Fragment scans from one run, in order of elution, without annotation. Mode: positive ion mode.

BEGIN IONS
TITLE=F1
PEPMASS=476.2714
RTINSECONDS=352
120.9677 18
192.9558 7
274.1510 8
313.2670 14
319.1978 9
337.2763 26
415.2213 25
416.2235 16
433.2292 77
434.2361 13
435.2364 7
454.3106 7
455.0207 7
476.2705 100
END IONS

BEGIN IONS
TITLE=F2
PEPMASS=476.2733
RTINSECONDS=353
120.9633 7
195.0012 13
264.0117 4
308.9412 4
313.2708 14
325.2788 5
337.2621 7
338.1832 4
353.2628 4
415.2181 20
433.2296 63
434.2357 15
443.2423 4
476.2705 100
END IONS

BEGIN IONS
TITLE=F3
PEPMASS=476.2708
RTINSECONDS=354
91.0536 7
164.0076 7
195.0039 13
313.2745 43
314.2753 11
339.2865 13
353.2615 8
415.2051 9
416.2236 7
433.2308 100
434.2378 34
435.2314 6
467.2015 11
476.2722 98
END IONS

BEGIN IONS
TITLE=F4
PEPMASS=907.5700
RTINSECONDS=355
133.0261 4
143.0001 4
184.0728 9
297.8887 4
313.2719 45
314.2786 14
315.2793 6
380.8837 4
436.2776 8
454.2896 100
455.2925 24
456.2964 5
639.3364 4
702.6215 4
END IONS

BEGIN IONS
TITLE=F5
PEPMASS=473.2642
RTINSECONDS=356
162.9495 7
164.0105 7
195.0040 11
196.0044 6
221.1804 6
252.9177 9
313.2729 30
386.3496 6
433.2282 100
434.2328 16
443.2305 6
449.1940 10
451.7075 7
457.3365 6
END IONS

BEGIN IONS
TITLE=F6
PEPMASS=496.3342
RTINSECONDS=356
86.0980 3
122.0799 4
124.9989 10
167.9797 7
173.0217 4
184.0731 100
216.0522 3
218.0369 4
285.9515 3
430.1207 3
437.2006 12
438.2234 3
486.5774 3
496.3394 27
END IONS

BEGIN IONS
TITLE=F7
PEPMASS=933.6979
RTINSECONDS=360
319.1951 10
337.2050 59
343.2194 13
355.2122 100
356.2198 23
415.2194 11
433.2263 11
467.2089 13
476.2700 19
635.4506 76
636.4506 31
636.5442 10
637.4654 10
686.6268 10
END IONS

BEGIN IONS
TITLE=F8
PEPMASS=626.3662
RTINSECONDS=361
122.0590 12
188.0913 17
290.9274 9
313.2750 10
412.0469 9
541.0114 10
542.3176 14
543.3236 14
563.7325 12
623.0311 100
623.3052 9
624.0304 27
624.2794 11
626.3627 22
END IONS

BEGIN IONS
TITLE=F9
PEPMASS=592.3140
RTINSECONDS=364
124.0748 11
180.1004 11
265.2733 9
299.1329 14
301.1556 100
302.1654 37
303.1750 24
343.0904 13
343.1347 9
343.1586 12
344.1649 16
365.3123 10
466.2370 25
592.3165 12
END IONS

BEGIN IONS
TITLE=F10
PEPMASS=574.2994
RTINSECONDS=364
117.0661 8
155.0095 12
159.0967 6
173.0217 11
313.2736 100
314.2388 8
314.2718 16
335.0746 6
366.0883 8
530.0396 8
538.1993 8
544.3038 8
547.5509 8
555.2899 17
END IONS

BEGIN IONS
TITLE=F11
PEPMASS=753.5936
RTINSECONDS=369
149.1316 7
163.1503 10
195.1329 5
217.1944 6
231.2121 6
249.1838 8
263.1989 7
323.2657 7
341.2806 17
342.2954 4
357.2734 4
359.2943 100
360.2961 24
361.3002 5
END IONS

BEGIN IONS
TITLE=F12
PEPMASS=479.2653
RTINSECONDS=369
173.0182 9
308.2888 15
339.2897 100
340.2874 13
415.2466 9
419.2455 10
421.2245 9
433.2287 15
433.3048 8
434.2325 11
434.2590 9
455.7868 11
462.2879 19
479.2710 13
END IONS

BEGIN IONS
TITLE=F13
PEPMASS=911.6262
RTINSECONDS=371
144.1229 7
164.9188 7
184.0844 9
236.9984 9
450.2462 7
476.2492 8
482.7338 7
786.3938 7
842.9093 7
866.4788 8
872.4962 7
872.7542 7
908.4574 7
911.6188 100
END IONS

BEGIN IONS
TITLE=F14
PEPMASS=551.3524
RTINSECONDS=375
99.9845 11
154.9401 13
159.1165 12
211.9234 9
271.9835 10
415.1906 12
440.3769 8
468.3702 12
488.2868 11
510.0607 8
512.2294 10
526.6157 13
528.3057 12
551.3571 100
END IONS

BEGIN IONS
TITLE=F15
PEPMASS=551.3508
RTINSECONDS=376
117.0932 4
145.0112 4
161.1351 5
172.9549 4
175.1232 5
184.0754 4
186.0841 4
254.9826 8
313.2794 4
357.2368 4
478.3481 4
481.2165 4
500.0777 7
551.3552 100
END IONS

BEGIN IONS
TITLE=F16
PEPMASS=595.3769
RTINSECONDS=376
124.0749 3
180.1070 5
189.8412 4
203.0492 4
272.9456 3
302.1555 3
343.1579 4
344.1784 3
467.2466 3
477.2471 3
509.2664 9
525.2401 3
572.0043 3
595.3810 100
END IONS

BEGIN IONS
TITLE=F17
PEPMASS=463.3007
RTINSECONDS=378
134.0815 2
173.0175 2
191.1067 3
212.2396 1
292.2703 2
292.2968 7
293.3023 2
310.3106 4
312.3382 2
349.9851 2
390.2746 2
446.2598 3
461.2654 2
463.3003 100
END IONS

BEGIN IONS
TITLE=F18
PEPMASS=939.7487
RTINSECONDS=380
321.2101 8
339.2195 36
340.2232 7
345.2368 14
357.2300 41
358.2338 8
375.2405 18
376.2439 4
639.4838 100
640.4879 38
641.4918 8
END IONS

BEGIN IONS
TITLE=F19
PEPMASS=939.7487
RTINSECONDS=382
321.2078 7
339.2208 33
340.2231 7
345.2354 7
357.2312 39
358.2336 8
375.2409 18
376.2442 4
639.3873 2
639.4845 100
640.4874 37
641.4891 7
END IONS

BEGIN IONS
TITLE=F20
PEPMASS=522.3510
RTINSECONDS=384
104.1074 24
106.0494 4
124.9996 7
154.0160 4
155.0085 5
184.0726 86
258.1094 11
341.3039 7
357.2310 6
375.1730 4
421.2409 4
497.9935 4
509.9978 4
522.3506 100
END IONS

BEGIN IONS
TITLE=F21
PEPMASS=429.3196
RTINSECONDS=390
85.0270 10
148.9952 7
151.0672 7
267.2691 6
271.1516 6
276.2468 6
343.2189 8
371.1899 12
373.2270 11
389.1540 6
391.1318 6
426.3556 17
427.3610 15
429.3176 100
END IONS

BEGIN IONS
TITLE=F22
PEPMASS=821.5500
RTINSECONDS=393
184.0760 15
246.9460 7
264.2649 8
355.2545 7
394.2426 7
413.2793 11
431.2520 9
431.2863 10
464.1031 8
496.2135 7
535.1431 7
607.5876 7
808.6558 8
821.5507 100
END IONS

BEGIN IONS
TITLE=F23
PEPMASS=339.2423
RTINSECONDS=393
76.0071 8
84.0865 7
169.0971 7
233.0072 12
268.1620 11
283.1513 7
296.1738 7
296.2736 12
298.2860 10
306.1236 10
307.0764 9
320.3265 11
337.1014 100
337.2296 29
END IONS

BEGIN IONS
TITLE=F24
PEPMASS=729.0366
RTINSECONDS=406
319.1964 4
337.2039 6
338.2096 2
374.2578 24
374.7625 12
375.2630 3
377.2659 100
378.2704 19
379.2717 2
551.3953 9
551.8915 7
552.4007 2
END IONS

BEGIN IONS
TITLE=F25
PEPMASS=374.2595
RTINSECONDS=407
83.0826 12
109.0993 11
153.1338 14
187.1070 13
195.0124 13
200.7992 13
245.2297 12
249.1121 13
331.2293 15
337.2064 27
338.1995 13
356.2205 12
372.3140 12
374.2572 100
END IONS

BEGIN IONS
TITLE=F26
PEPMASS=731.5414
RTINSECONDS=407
184.0732 44
240.1168 9
261.0291 8
337.2034 9
377.1537 12
377.2672 100
378.2609 18
378.2957 14
495.2649 8
503.2399 8
551.3817 9
553.3914 8
583.3740 8
604.6158 8
END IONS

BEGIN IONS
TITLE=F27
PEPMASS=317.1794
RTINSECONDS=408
91.0584 19
107.0878 19
109.1034 20
149.0592 67
201.0186 20
217.0794 20
243.1395 29
247.9711 18
277.1563 19
290.1891 19
297.1202 25
300.1021 24
315.1694 24
317.1837 100
END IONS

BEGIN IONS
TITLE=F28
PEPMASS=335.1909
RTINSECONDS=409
131.0038 48
157.0187 56
169.0661 48
189.0105 52
201.1214 68
202.1212 46
210.9586 54
225.0431 74
240.1934 66
244.9212 50
321.3852 54
333.1574 46
333.3282 100
335.1931 74
END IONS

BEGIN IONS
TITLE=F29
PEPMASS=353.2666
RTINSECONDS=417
121.1041 6
158.9678 5
184.0770 6
184.1060 5
205.1192 8
275.1897 5
275.2659 5
311.3016 5
331.3100 6
332.3040 7
348.1021 5
349.3215 10
351.2772 10
353.2653 100
END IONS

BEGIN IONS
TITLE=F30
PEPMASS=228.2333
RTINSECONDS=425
83.0841 5
84.0772 10
95.0892 6
104.9856 4
111.1104 6
123.1200 7
134.1123 4
137.0535 4
190.1109 3
213.1458 4
228.2345 100
END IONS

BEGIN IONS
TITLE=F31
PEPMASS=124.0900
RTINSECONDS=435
83.0620 6
106.0417 7
124.0875 100
END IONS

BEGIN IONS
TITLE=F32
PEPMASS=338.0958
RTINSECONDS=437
83.0868 65
93.0693 53
107.9520 49
153.0398 59
183.0342 41
184.0712 45
208.0665 39
220.9657 41
251.2475 63
258.1830 65
267.0965 43
291.1623 41
294.1829 63
295.1740 100
END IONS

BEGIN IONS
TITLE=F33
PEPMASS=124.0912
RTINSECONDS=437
123.0693 4
123.0942 7
124.0415 10
124.0874 100
END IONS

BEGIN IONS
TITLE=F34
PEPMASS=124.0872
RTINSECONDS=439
123.0786 5
123.0913 6
123.9631 5
124.0877 100
END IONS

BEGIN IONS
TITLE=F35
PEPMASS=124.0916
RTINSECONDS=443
90.9499 5
124.0877 100
END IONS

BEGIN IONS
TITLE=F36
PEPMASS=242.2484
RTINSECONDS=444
83.0856 8
85.0992 11
96.0930 8
116.0022 6
145.8948 5
184.8901 3
184.9347 4
224.2388 5
227.8917 7
242.2510 100
END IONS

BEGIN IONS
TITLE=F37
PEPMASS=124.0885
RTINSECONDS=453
83.0586 9
105.9581 11
115.9645 8
116.9720 5
124.0871 100
END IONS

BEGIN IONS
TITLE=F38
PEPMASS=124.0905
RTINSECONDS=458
122.1133 4
124.0877 100
END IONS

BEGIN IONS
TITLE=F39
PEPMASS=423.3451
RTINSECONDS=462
80.9462 7
85.1003 8
89.0410 7
99.9891 9
107.0944 6
155.0117 7
173.1321 7
184.0762 7
237.0580 6
267.2727 8
270.9778 6
421.1837 9
421.4760 11
423.3451 100
END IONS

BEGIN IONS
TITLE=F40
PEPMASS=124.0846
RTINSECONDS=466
84.0631 4
124.0861 100
END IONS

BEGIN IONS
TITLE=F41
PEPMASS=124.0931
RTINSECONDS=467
116.9745 100
END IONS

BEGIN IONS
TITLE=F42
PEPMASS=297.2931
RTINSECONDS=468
86.0322 2
111.1139 2
123.1163 2
125.1353 2
149.0218 2
175.1549 2
197.1687 3
210.1958 3
256.2657 100
257.2183 3
257.2693 21
280.0564 3
END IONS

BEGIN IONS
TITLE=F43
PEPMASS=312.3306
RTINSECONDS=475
80.9493 5
164.1144 5
242.8464 14
244.8495 5
267.2414 4
268.3021 9
271.2732 8
273.0654 8
310.3113 9
312.3273 100
END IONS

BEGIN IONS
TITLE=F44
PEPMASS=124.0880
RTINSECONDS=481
110.9518 4
116.0499 3
116.9723 2
121.9655 4
124.0865 100
END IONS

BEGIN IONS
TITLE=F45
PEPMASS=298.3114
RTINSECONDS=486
82.9487 7
83.0851 6
86.0310 5
95.0960 8
160.9095 4
182.8951 6
183.1417 4
184.8916 25
194.9951 4
197.1048 3
198.1616 5
210.8793 6
261.9585 4
298.3138 100
END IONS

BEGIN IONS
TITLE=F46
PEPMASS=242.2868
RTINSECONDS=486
86.1003 4
178.9646 3
184.8903 11
221.0783 4
240.7645 5
242.2842 100
END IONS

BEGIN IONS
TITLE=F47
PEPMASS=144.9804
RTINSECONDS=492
89.0953 10
103.9560 4
121.9334 5
121.9662 100
123.9729 8
131.9637 5
144.9819 32
END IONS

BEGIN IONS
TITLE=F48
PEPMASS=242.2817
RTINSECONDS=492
133.0838 97
160.0782 62
163.0947 65
184.8874 100
219.9210 49
END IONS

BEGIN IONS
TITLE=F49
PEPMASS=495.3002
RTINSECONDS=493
155.0863 6
158.9484 6
184.0725 5
199.1468 5
216.9185 5
231.0614 7
240.9726 5
309.1278 5
342.0492 6
346.7888 5
380.8057 5
398.3695 5
430.9647 6
495.2997 100
END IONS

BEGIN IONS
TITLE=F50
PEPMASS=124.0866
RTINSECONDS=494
123.0909 21
123.9608 2
124.0866 100
END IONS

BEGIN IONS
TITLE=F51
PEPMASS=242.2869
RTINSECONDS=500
83.0845 6
85.1034 17
141.0939 8
166.0687 9
184.8950 12
242.2865 100
END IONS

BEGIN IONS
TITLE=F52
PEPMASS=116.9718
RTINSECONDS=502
74.9353 100
76.9324 45
92.9484 24
94.9429 22
104.9377 36
112.9288 34
116.9697 56
END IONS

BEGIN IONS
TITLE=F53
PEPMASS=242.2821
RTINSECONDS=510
85.0967 16
135.0797 5
159.0929 5
183.1538 10
184.8870 5
228.8869 5
242.2843 100
END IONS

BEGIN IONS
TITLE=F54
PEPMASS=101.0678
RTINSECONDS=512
97.0143 4
101.0709 100
END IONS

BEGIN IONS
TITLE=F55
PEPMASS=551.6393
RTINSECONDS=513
80.9464 39
95.0860 33
133.0660 34
141.1303 29
190.9027 33
209.0724 33
270.2178 39
282.2778 32
284.1873 41
298.3476 100
299.3505 44
432.9219 32
478.6937 32
549.4434 30
END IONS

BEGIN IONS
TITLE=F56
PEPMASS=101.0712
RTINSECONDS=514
98.0078 25
101.0704 100
END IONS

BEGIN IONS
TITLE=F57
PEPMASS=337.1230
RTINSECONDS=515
81.0680 67
93.0699 69
125.1328 59
132.9886 59
136.8818 62
199.0600 62
256.2498 69
263.1572 59
272.1558 54
272.8777 54
302.2025 62
312.7419 69
321.3353 100
335.1910 92
END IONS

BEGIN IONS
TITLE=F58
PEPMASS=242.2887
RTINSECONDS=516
90.9782 6
127.1427 6
135.9847 8
184.8861 10
226.0771 8
242.2868 100
END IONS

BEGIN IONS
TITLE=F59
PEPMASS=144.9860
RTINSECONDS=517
103.9557 5
117.9788 3
119.9713 3
121.9321 4
121.9662 100
122.9676 3
123.9629 6
124.0138 3
131.9625 19
133.9616 3
END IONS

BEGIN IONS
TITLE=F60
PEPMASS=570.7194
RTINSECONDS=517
118.0671 11
175.1400 15
184.8932 18
200.9548 16
287.2185 20
404.7607 31
407.8846 11
428.7940 13
507.2455 11
507.3561 13
537.4152 13
565.7411 13
568.5735 41
570.7217 100
END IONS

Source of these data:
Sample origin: Homo sapiens
MS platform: impact
Time: day 12
Clinical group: healthy
Method: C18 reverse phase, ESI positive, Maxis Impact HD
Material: feces
Extract: ethanol-water (9:1)
Project: Malawi Legume Study
Keywords: Stool, metabolomics
